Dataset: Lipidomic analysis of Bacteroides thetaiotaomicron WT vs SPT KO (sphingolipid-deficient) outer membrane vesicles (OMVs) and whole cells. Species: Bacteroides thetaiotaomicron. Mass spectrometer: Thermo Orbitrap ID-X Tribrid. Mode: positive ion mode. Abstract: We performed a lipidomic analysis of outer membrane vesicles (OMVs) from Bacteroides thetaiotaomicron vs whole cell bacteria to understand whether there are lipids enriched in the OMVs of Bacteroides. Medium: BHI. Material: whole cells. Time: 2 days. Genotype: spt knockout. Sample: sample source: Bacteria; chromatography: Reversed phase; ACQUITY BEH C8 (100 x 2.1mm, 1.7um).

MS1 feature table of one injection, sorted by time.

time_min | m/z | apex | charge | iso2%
4.77 | 327.229 | 7.7e4 | 1 | -
4.77 | 404.301 | 7.0e4 | - | -
4.78 | 339.251 | 2.9e5 | 1 | -
4.78 | 399.358 | 2.5e5 | 1 | -
4.78 | 308.256 | 8.3e4 | - | -
4.78 | 296.295 | 7.3e4 | - | -
4.78 | 409.256 | 5.4e4 | - | -
4.79 | 412.306 | 3.2e5 | 1 | -
4.79 | 421.340 | 1.5e5 | 1 | -
4.79 | 242.248 | 6.7e4 | - | -
4.80 | 548.380 | 6.9e4 | 1 | -
4.81 | 369.261 | 1.4e5 | 1 | -
4.81 | 391.306 | 1.3e5 | 1 | -
4.81 | 364.306 | 6.7e4 | - | -
4.81 | 368.280 | 5.1e4 | - | -
4.81 | 253.128 | 3.1e5 | 1 | -
4.81 | 435.332 | 2.2e5 | 1 | -
4.81 | 367.246 | 2.2e5 | 1 | -
4.81 | 457.314 | 1.2e5 | - | -
4.81 | 413.288 | 9.5e4 | 1 | -
4.81 | 209.102 | 7.8e4 | - | -
4.82 | 404.337 | 8.3e4 | 1 | -
4.82 | 804.568 | 7.3e4 | 1 | -
4.82 | 287.237 | 6.6e4 | - | -
4.82 | 569.309 | 5.6e4 | 1 | -
4.82 | 455.327 | 5.5e4 | 2 | -
4.83 | 760.542 | 2.2e5 | 1 | 10
4.83 | 312.362 | 9.4e4 | 1 | -
4.83 | 433.314 | 6.9e4 | 2 | -
4.83 | 411.301 | 6.3e4 | 2 | -
4.83 | 281.245 | 5.3e4 | - | -
4.85 | 352.321 | 1.7e5 | 1 | -
4.85 | 374.303 | 1.7e5 | 1 | -
4.85 | 443.313 | 1.3e5 | 1 | -
4.85 | 305.247 | 6.3e4 | - | -
4.87 | 496.340 | 5.2e4 | - | -
4.87 | 498.257 | 7.3e4 | 1 | -
4.87 | 402.216 | 6.7e4 | - | -
4.88 | 476.275 | 2.0e5 | 1 | -
4.88 | 407.171 | 1.9e5 | - | -
